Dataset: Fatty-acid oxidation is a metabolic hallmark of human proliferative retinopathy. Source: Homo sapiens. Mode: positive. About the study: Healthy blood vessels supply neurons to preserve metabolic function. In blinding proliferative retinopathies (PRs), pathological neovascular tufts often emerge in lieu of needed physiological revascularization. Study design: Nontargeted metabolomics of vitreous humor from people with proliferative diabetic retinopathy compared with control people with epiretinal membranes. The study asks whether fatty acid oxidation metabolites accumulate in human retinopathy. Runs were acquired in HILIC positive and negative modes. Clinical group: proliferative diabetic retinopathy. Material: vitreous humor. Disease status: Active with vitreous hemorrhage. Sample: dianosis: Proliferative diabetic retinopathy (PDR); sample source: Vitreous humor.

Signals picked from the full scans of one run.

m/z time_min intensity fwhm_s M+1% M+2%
199.046 2.03 1.8e7 5 6 -
156.040 2.03 5.9e6 3 4 -
117.091 2.03 4.7e6 3 5 -
158.154 2.04 8.6e6 2 9 -
170.117 2.04 4.3e6 3 7 -
249.206 2.04 2.7e6 3 - -
225.196 2.04 2.3e6 3 - -
152.070 2.04 1.9e6 2 - -
172.133 2.05 3.7e6 4 8 -
153.091 2.05 2.9e6 4 7 -
123.080 2.06 7.8e6 3 7 -
169.086 2.06 4.5e6 4 9 -
155.106 2.06 2.9e6 4 8 -
97.065 2.06 2.4e6 3 6 -
200.201 2.06 2.3e6 3 11 -
183.101 2.06 2.1e6 4 10 -
115.075 2.06 2.0e6 4 - -
137.096 2.06 2.0e6 3 7 -
284.056 2.06 3.8e7 3 10 4
228.196 2.06 3.3e7 3 14 1
226.180 2.06 1.2e7 3 12 -
244.191 2.06 4.6e6 2 16 -
211.169 2.06 3.7e6 3 11 -
298.274 2.06 3.6e6 2 19 -
193.159 2.06 3.5e6 3 10 -
280.263 2.06 3.1e6 2 17 -
357.279 2.06 3.0e6 2 26 -
163.133 2.06 2.7e6 3 6 10
175.148 2.06 2.4e6 2 14 -
109.101 2.06 2.3e6 4 8 -
256.227 2.06 2.2e6 2 13 -
121.101 2.06 2.0e6 4 7 -
152.071 2.07 1.2e8 2 6 -
118.065 2.07 2.0e6 7 - -
214.089 2.08 3.0e7 7 - -
158.027 2.08 6.0e6 6 - -
171.149 2.08 2.9e6 10 - -
232.027 2.08 2.9e6 3 - -
140.107 2.10 3.8e6 8 7 -
152.071 2.20 9.2e6 4 - -
171.149 2.25 2.4e6 14 - -
124.087 2.26 4.0e6 6 - -
198.185 2.28 3.0e6 15 - -
158.027 2.30 2.5e6 12 - -
124.087 2.33 5.6e6 4 - -
158.027 2.40 2.5e6 3 - -
158.027 2.44 2.6e6 4 - -
228.196 2.45 3.8e7 3 14 1
284.056 2.45 1.5e7 3 9 4
193.159 2.45 3.9e6 2 13 -
211.169 2.45 3.7e6 3 14 -
175.148 2.45 2.2e6 2 14 -
226.180 2.46 1.1e7 3 13 1
244.191 2.46 4.4e6 3 11 -
198.185 2.48 4.3e6 26 - -
141.041 2.48 2.1e6 3 - -
172.133 2.59 6.0e6 8 10 -
141.041 2.59 5.0e6 2 - -
155.107 2.59 3.4e6 5 9 -
109.101 2.60 2.0e6 10 8 -
184.046 2.61 3.1e6 20 - -
141.041 2.62 5.6e6 8 4 -
171.149 2.66 1.0e7 7 10 -
207.059 2.67 3.0e6 18 10 -
170.117 2.73 2.4e6 11 9 -
158.027 2.84 2.7e6 35 7 -
141.041 2.87 3.2e6 4 - -
151.006 2.91 4.2e6 4 - -
127.050 2.95 1.9e6 18 5 -
113.034 2.96 4.8e6 3 - -
223.027 2.99 2.1e6 30 - -
151.006 3.01 5.0e6 26 3 -
113.034 3.02 1.1e7 4 - -
113.034 3.11 1.5e7 4 - -
113.034 3.14 1.6e7 2 - -
220.118 3.18 2.8e7 11 10 1
113.034 3.20 1.7e7 5 - -
113.034 3.26 1.8e7 8 4 1
198.185 3.26 3.1e6 44 - -
158.027 3.29 2.6e6 18 - -
181.072 3.35 2.1e6 11 7 -
158.027 3.42 2.7e6 4 - -
115.050 3.46 4.4e6 3 - -
266.104 3.48 6.4e6 15 8 -
158.027 3.48 2.5e6 4 - -
86.060 3.52 4.2e6 7 - -
115.050 3.53 1.1e7 3 - -
115.050 3.55 1.2e7 2 - -
86.060 3.56 4.4e6 3 - -
115.050 3.59 1.6e7 4 - -
86.060 3.59 4.7e6 8 5 -
146.081 3.59 2.1e6 16 - -
115.050 3.63 1.9e7 6 4 1
247.092 3.64 9.8e6 17 10 -
229.082 3.64 2.2e6 17 11 -
115.050 3.71 1.7e7 6 - -
115.050 3.77 1.3e7 3 - -
198.185 3.77 2.8e6 27 - -
123.055 3.90 2.0e6 9 5 -
199.108 3.95 5.3e6 12 10 1
151.096 3.97 3.6e6 12 6 -
155.045 4.05 8.3e6 3 - -
211.189 4.05 2.7e6 7 9 -
155.045 4.10 1.4e7 3 - -
209.056 4.14 5.1e7 9 - -
267.059 4.14 3.4e6 10 9 -
227.066 4.14 2.0e6 6 15 -
169.035 4.19 2.3e7 2 - -
245.077 4.20 7.2e7 14 10 -
210.059 4.20 5.1e6 14 - -
155.045 4.21 1.6e7 3 6 -
158.027 4.22 4.2e6 44 - -
198.185 4.23 2.8e6 12 - -
209.056 4.24 5.3e7 5 - -
155.045 4.24 1.8e7 4 - -
179.045 4.24 1.3e7 13 8 1
191.045 4.24 3.0e6 14 - -
227.066 4.24 2.1e6 7 - -
144.065 4.24 1.9e6 12 6 -
154.061 4.28 7.4e6 5 6 -
158.081 4.28 2.1e6 9 9 -
112.050 4.28 1.9e6 10 - -
155.045 4.29 1.2e7 3 - -
170.039 4.30 2.9e6 3 3 -
154.061 4.31 7.3e6 5 6 1
153.066 4.32 4.8e6 2 - -
169.035 4.34 5.7e7 6 6 1
153.066 4.36 9.3e7 2 - -
140.107 4.36 3.2e6 40 - -
153.066 4.40 1.5e8 5 0 -
154.069 4.40 1.1e7 4 3 -
158.027 4.41 6.4e6 20 - -
110.020 4.41 4.2e6 18 - -
140.107 4.41 3.2e6 8 10 -
85.028 4.41 2.0e6 14 - -
100.076 4.45 3.2e6 6 5 -
130.159 4.45 6.0e6 5 - -
153.066 4.46 5.6e7 3 - -
134.045 4.46 2.1e6 7 4 -
130.159 4.48 7.6e6 2 9 -
74.096 4.49 2.0e6 15 - -
130.159 4.50 7.8e6 2 8 -
126.022 4.52 5.8e6 2 - -
102.066 4.52 3.4e6 7 3 -
168.032 4.52 2.0e6 2 - -
201.991 4.55 4.4e6 4 4 1
191.962 4.55 3.7e6 4 3 33
160.964 4.55 3.2e6 4 2 -
130.050 4.55 2.8e6 9 - -
172.956 4.55 2.2e6 26 4 28
98.512 4.56 3.1e6 7 - -
198.185 4.57 2.9e6 12 - -
110.020 4.58 3.8e6 4 - -
83.060 4.59 2.0e6 5 - -
182.985 4.60 3.5e6 6 4 -
118.065 4.60 2.4e6 11 - -
141.959 4.60 1.9e6 6 5 -
158.027 4.61 8.3e6 10 - -
214.089 4.64 4.1e7 64 - -
198.185 4.65 3.1e6 18 - -
141.000 4.65 2.6e6 9 - -
171.149 4.65 2.0e6 5 - -
285.160 4.66 2.3e6 7 18 -
248.092 4.66 5.1e6 5 - -
551.211 4.66 4.4e6 5 26 5
83.060 4.66 2.3e6 5 - -
287.100 4.68 7.7e7 7 14 1
303.074 4.68 2.4e6 7 14 7
215.093 4.69 4.5e6 79 - -
147.076 4.69 2.1e6 5 8 -
130.050 4.70 2.2e7 6 5 1
118.065 4.70 2.1e6 4 - -
265.118 4.71 1.3e8 8 14 1
248.091 4.71 7.1e6 4 13 1
247.108 4.71 4.0e6 8 12 -
129.066 4.71 3.5e6 5 6 -
130.050 4.72 2.0e7 4 5 1
83.060 4.72 2.4e6 44 - -
139.050 4.72 6.9e6 5 6 1
141.000 4.77 2.4e6 12 - -
198.097 4.80 2.3e6 8 6 1
137.046 4.84 6.2e6 2 - -
151.061 4.86 7.2e6 7 6 -
203.052 4.86 2.9e7 11 7 1
268.061 4.86 1.5e7 4 10 4
205.071 4.86 2.6e6 4 9 -
281.113 4.88 5.3e6 7 13 -
137.046 4.89 4.5e7 5 5 18
171.149 4.90 2.6e6 12 - -
271.092 4.91 4.4e7 5 12 1
263.074 4.91 4.3e6 19 8 -
303.095 4.91 4.1e6 7 14 -
141.000 4.91 2.5e6 13 - -
198.185 4.92 3.1e6 3 - -
159.028 4.93 1.2e7 3 5 -
118.065 4.93 2.1e6 5 - -
139.050 4.93 6.5e6 3 - -
291.070 4.93 2.8e6 6 11 -
293.074 4.94 6.5e6 4 10 1
158.027 4.98 7.5e6 5 6 -
313.085 5.05 3.9e6 6 12 3
154.050 5.08 8.5e6 3 7 -
136.039 5.08 7.3e6 3 - -
268.104 5.08 6.2e6 6 10 -
153.066 5.10 6.7e7 5 0 -
136.039 5.10 8.7e6 5 7 -
154.069 5.10 5.0e6 5 3 -
175.048 5.11 1.5e7 6 8 1
118.065 5.11 2.1e6 25 - -
144.982 5.14 3.1e6 4 - -
144.982 5.18 3.1e6 13 - -
141.000 5.19 2.0e6 8 - -
158.027 5.21 6.7e6 4 - -
130.159 5.21 4.8e6 11 - -
198.185 5.21 3.2e6 24 - -
116.070 5.22 2.3e6 8 5 1
257.113 5.30 3.7e6 5 10 1
114.091 5.34 1.9e6 7 6 -
182.985 5.35 3.9e6 4 2 7
181.072 5.35 2.6e6 6 7 -
199.082 5.35 2.0e6 6 7 -
205.068 5.39 1.0e7 5 5 1
244.079 5.39 4.3e6 5 8 2
130.159 5.40 5.4e6 5 - -
203.035 5.40 4.0e6 4 6 6
227.175 5.41 5.4e7 4 13 1
152.070 5.41 1.4e7 2 - -
181.053 5.41 5.7e6 6 5 5
130.159 5.42 5.5e6 9 - -
182.985 5.44 4.9e6 4 5 -
141.958 5.44 3.3e6 4 3 -
152.070 5.45 1.4e8 3 - -
226.082 5.48 1.9e6 4 10 -
202.053 5.48 9.4e6 4 7 5
152.071 5.52 2.4e8 5 0 -
110.060 5.52 4.2e6 9 - -
183.113 5.52 2.5e6 5 9 -
328.103 5.53 6.6e7 11 15 -
153.074 5.53 2.0e7 10 3 -
655.198 5.53 7.1e6 7 29 8
345.129 5.54 4.5e7 11 14 -
350.084 5.55 1.1e8 14 16 1
152.071 5.55 2.4e8 5 - -
130.159 5.55 5.6e6 3 - -
366.058 5.58 6.1e6 16 - -
158.027 5.59 5.6e6 5 6 -
374.164 5.59 5.5e6 20 10 -
198.185 5.60 3.0e6 3 - -
373.160 5.62 3.2e7 21 - -
198.185 5.62 3.1e6 3 - -
388.135 5.62 2.0e6 20 19 -
130.159 5.65 5.3e6 5 - -
140.107 5.65 2.3e6 3 - -
182.985 5.68 4.4e6 2 8 11
198.185 5.68 3.1e6 2 - -
141.959 5.68 2.7e6 2 4 -
140.107 5.68 2.4e6 7 - -
182.985 5.70 6.8e6 3 5 7
198.185 5.72 3.2e6 37 - -
130.159 5.76 5.4e6 7 - -
185.128 5.79 2.1e7 4 0 -
186.132 5.79 2.1e6 4 4 2
126.091 5.79 1.9e6 4 7 -
141.959 5.80 2.2e6 2 5 -
152.071 5.82 1.3e7 3 - -
182.985 5.82 5.2e6 5 5 9
171.149 5.83 2.2e6 42 - -
130.159 5.84 6.7e6 4 - -
166.072 5.87 4.7e6 4 6 -
182.081 5.88 7.4e6 10 9 -
380.095 5.88 4.7e6 11 17 2
158.027 5.88 4.4e6 5 - -
403.171 5.88 4.3e6 10 16 2
152.071 5.91 4.6e6 4 - -
365.105 5.93 1.2e7 6 12 2
130.159 5.94 1.1e7 2 - -
112.050 5.95 2.9e6 4 4 -
158.027 5.97 4.3e6 12 - -
182.985 5.98 7.9e6 2 2 -
144.982 5.99 3.9e6 4 - -
214.253 6.00 7.4e6 3 14 1
130.061 6.01 2.1e7 2 5 -
277.089 6.01 1.2e7 7 10 1
130.061 6.02 2.6e7 4 4 -
152.071 6.02 3.1e6 8 - -
126.022 6.05 3.3e6 2 - -
141.959 6.05 2.5e6 2 - -
130.159 6.06 1.2e7 5 - -
126.022 6.07 1.2e7 2 - -
221.045 6.08 2.6e6 5 5 4
289.227 6.09 4.5e7 3 20 2
130.159 6.09 2.4e7 3 - -
126.022 6.10 1.6e7 4 2 5
353.222 6.10 2.9e6 3 21 2
131.162 6.12 6.1e6 2 - -
365.105 6.13 1.4e7 7 12 2
203.139 6.13 4.0e6 4 9 -
74.096 6.13 2.4e6 23 - -
130.159 6.14 1.1e8 4 0 -
131.162 6.15 1.0e7 4 3 -
182.985 6.15 5.1e6 2 - -
141.959 6.15 2.7e6 2 - -
349.110 6.16 3.5e6 6 14 2
203.052 6.18 5.4e6 6 - -
182.985 6.19 1.5e7 2 5 -
158.027 6.19 3.6e6 3 - -
98.512 6.19 2.2e6 2 - -
86.060 6.19 2.1e6 2 - -
74.096 6.20 3.0e6 4 - -
182.985 6.23 1.1e7 2 6 -
141.959 6.23 7.0e6 2 - -
86.060 6.23 3.3e6 2 4 -
146.980 6.23 3.2e6 16 4 -
150.058 6.23 3.1e6 4 5 4
245.074 6.24 5.8e6 5 7 1
86.060 6.25 2.3e6 2 - -
144.982 6.26 6.9e6 3 4 -
158.027 6.26 3.4e6 3 - -
373.160 6.28 2.3e6 2 15 -
152.071 6.28 2.3e6 13 - -
158.027 6.29 3.4e6 4 - -
112.050 6.29 3.2e6 3 4 1
124.087 6.29 1.9e6 2 - -
74.096 6.30 3.6e6 8 - -
130.159 6.30 2.0e6 5 - -
182.985 6.31 6.3e6 2 3 10
141.959 6.31 3.8e6 2 - -
235.180 6.32 2.9e8 4 15 1
372.158 6.34 2.0e6 3 - -
182.985 6.39 2.1e7 2 5 -
144.982 6.39 4.4e6 4 - -
198.185 6.39 3.1e6 23 - -
138.995 6.39 2.8e6 2 - -
110.020 6.39 2.5e6 2 - -
113.964 6.39 2.0e6 2 - -
74.096 6.40 4.0e6 3 - -
158.027 6.40 3.0e6 17 - -
100.050 6.43 1.1e7 3 3 -
74.096 6.43 4.3e6 4 - -
304.154 6.43 2.3e6 26 - -
124.087 6.43 1.9e6 8 - -
292.191 6.43 1.1e7 4 17 1
122.032 6.44 4.7e6 2 4 -
365.105 6.46 6.6e6 6 12 2
150.091 6.47 2.8e6 2 - -
182.985 6.49 1.6e7 2 5 -
168.102 6.49 5.1e6 2 12 -
74.096 6.49 4.6e6 3 - -
144.982 6.49 3.0e6 4 - -
138.995 6.49 2.3e6 2 - -
325.191 6.50 3.6e7 3 22 2
150.091 6.50 9.3e6 3 10 -
163.099 6.50 2.6e6 3 21 -
453.343 6.51 4.6e6 4 23 3
327.206 6.51 3.5e6 4 20 2
74.096 6.54 5.2e6 7 - -
124.087 6.54 2.5e6 8 - -
101.071 6.54 2.0e6 10 4 -
182.985 6.55 3.9e6 2 - -
114.066 6.56 8.6e8 2 0 -
227.125 6.56 3.1e7 2 - -
249.107 6.56 2.3e7 2 - -
141.959 6.57 9.1e6 2 - -
289.047 6.57 4.1e6 6 8 33
136.048 6.57 1.4e8 3 4 -
114.066 6.58 1.4e9 4 0 -
115.069 6.58 6.4e7 4 1 -
227.125 6.58 5.9e7 3 8 -
249.107 6.58 3.9e7 3 8 -
115.063 6.58 1.5e7 4 5 -
86.071 6.58 4.0e6 4 3 -
136.048 6.60 1.2e8 3 5 -
205.097 6.61 6.8e6 4 13 -
341.186 6.62 1.2e7 4 18 1
188.070 6.62 9.2e6 4 13 -
114.066 6.63 4.2e8 2 - -
74.096 6.63 5.7e6 4 - -
158.027 6.65 2.2e6 6 - -
101.071 6.68 2.1e6 4 - -
74.096 6.70 6.8e6 4 - -
182.985 6.71 5.5e6 2 - -
760.585 6.71 3.6e6 4 45 10
136.048 6.72 3.0e6 4 - -
357.181 6.73 2.3e6 2 21 2
74.096 6.75 8.3e6 4 - -
74.096 6.77 9.2e6 3 - -
158.027 6.77 2.1e6 19 - -
101.071 6.78 1.9e6 6 - -
114.066 6.78 1.3e7 2 - -
120.081 6.78 2.2e6 2 - -
74.096 6.79 9.0e6 3 - -
174.136 6.80 3.1e6 2 - -
210.050 6.80 2.3e6 2 2 -
120.081 6.83 2.2e7 5 9 -
166.086 6.84 3.4e7 3 10 -
120.081 6.84 2.2e7 3 9 -
210.050 6.84 5.1e6 4 8 1
120.081 6.84 1.9e7 2 10 -
174.136 6.84 1.9e7 4 - -
128.131 6.84 7.7e6 4 7 -
